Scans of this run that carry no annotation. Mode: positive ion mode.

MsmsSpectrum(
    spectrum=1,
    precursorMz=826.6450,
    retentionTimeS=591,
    peak_mz=np.array([133.0849, 177.1129, 269.2503, 283.2624, 285.2728, 309.2800, 310.2857, 311.2938, 339.3293, 826.6436]),
    y=np.array([52, 73, 44, 56, 40, 235, 60, 60, 46, 1000])
)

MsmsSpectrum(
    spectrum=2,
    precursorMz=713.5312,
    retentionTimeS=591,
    peak_mz=np.array([309.2790, 310.2833, 311.2933, 312.2973, 401.2297, 402.2327, 429.2628, 587.4554, 711.5403, 713.5306]),
    y=np.array([156, 51, 228, 78, 1000, 201, 41, 51, 60, 474])
)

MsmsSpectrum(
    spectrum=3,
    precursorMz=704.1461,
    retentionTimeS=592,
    peak_mz=np.array([309.2781, 311.2950, 312.2976, 361.2370, 389.2308, 391.2455, 403.2418, 421.2396, 701.5355, 702.5308]),
    y=np.array([79, 1000, 334, 71, 92, 94, 65, 66, 129, 75])
)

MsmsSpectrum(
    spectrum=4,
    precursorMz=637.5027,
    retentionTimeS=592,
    peak_mz=np.array([157.0771, 222.1302, 283.2634, 286.2745, 299.1588, 311.2932, 343.2209, 395.2099, 635.5199, 637.4999]),
    y=np.array([22, 25, 36, 21, 41, 28, 22, 22, 30, 1000])
)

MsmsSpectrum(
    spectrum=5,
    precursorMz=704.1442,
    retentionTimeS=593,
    peak_mz=np.array([115.0750, 117.0904, 309.2770, 311.2943, 312.2978, 361.2357, 377.2197, 389.2309, 701.5374, 702.5468]),
    y=np.array([58, 82, 122, 1000, 241, 81, 89, 71, 93, 83])
)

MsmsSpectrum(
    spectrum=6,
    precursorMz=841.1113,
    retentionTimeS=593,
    peak_mz=np.array([173.1537, 231.1961, 255.2364, 283.2649, 309.2785, 543.3840, 545.3708, 837.5563, 837.6408, 838.6401]),
    y=np.array([719, 362, 303, 375, 493, 348, 276, 267, 918, 1000])
)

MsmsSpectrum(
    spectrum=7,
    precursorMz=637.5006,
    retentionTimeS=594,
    peak_mz=np.array([255.2360, 283.2622, 285.2904, 299.1673, 307.2457, 309.2820, 310.2796, 310.3076, 635.5175, 637.5001]),
    y=np.array([74, 82, 42, 74, 37, 47, 41, 45, 36, 1000])
)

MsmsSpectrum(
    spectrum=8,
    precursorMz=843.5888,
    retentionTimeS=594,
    peak_mz=np.array([231.1901, 283.2668, 309.2760, 310.2842, 503.2982, 840.5974, 840.6375, 841.6101, 841.9044, 843.5892]),
    y=np.array([141, 131, 394, 141, 117, 121, 170, 313, 198, 1000])
)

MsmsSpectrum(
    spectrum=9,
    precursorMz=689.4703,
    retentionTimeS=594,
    peak_mz=np.array([309.2821, 311.2941, 312.2975, 377.2295, 403.2469, 686.1212, 686.4514, 686.5321, 687.4547, 687.5215]),
    y=np.array([142, 1000, 243, 65, 90, 62, 61, 65, 79, 154])
)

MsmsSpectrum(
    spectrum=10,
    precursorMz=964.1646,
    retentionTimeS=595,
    peak_mz=np.array([133.0853, 283.2641, 285.2781, 309.2792, 310.2816, 311.2906, 961.6879, 962.1215, 962.1806, 964.1778]),
    y=np.array([248, 101, 148, 1000, 249, 184, 277, 101, 267, 144])
)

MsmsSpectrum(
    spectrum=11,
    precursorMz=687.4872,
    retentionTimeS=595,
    peak_mz=np.array([267.1204, 309.2775, 311.2944, 312.2990, 333.1897, 345.2061, 347.2200, 685.4347, 685.4925, 685.5342]),
    y=np.array([120, 154, 1000, 298, 127, 129, 118, 155, 141, 158])
)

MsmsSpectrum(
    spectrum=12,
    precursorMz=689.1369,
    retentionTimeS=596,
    peak_mz=np.array([255.2335, 267.1222, 295.8966, 309.2804, 311.2957, 312.2981, 333.1884, 463.2408, 686.7905, 687.5088]),
    y=np.array([156, 172, 131, 161, 1000, 240, 115, 126, 115, 207])
)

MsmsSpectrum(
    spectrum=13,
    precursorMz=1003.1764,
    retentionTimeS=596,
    peak_mz=np.array([309.2780, 311.2951, 312.2988, 483.3564, 967.1456, 999.7853, 1000.1890, 1000.6909, 1001.1711, 1003.1760]),
    y=np.array([326, 1000, 432, 86, 96, 96, 95, 125, 102, 385])
)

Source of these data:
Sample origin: Homo sapiens
Mass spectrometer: maXis
Study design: Skin swab metabolomics from transplant recipients on immunosuppressant therapy. Swabs were taken from face, hand and axilla at two visits (clinic ). The design supports comparing body sites within the same subjects.
Preparation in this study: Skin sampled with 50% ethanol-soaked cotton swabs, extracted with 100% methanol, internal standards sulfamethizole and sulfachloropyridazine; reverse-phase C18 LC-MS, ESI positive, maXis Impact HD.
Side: Right
Method: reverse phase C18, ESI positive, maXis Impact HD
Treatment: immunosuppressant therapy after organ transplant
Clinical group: transplant recipients, chronic illness
Extract: methanol 100%
Material: face skin swab
Time: lab visit
Project: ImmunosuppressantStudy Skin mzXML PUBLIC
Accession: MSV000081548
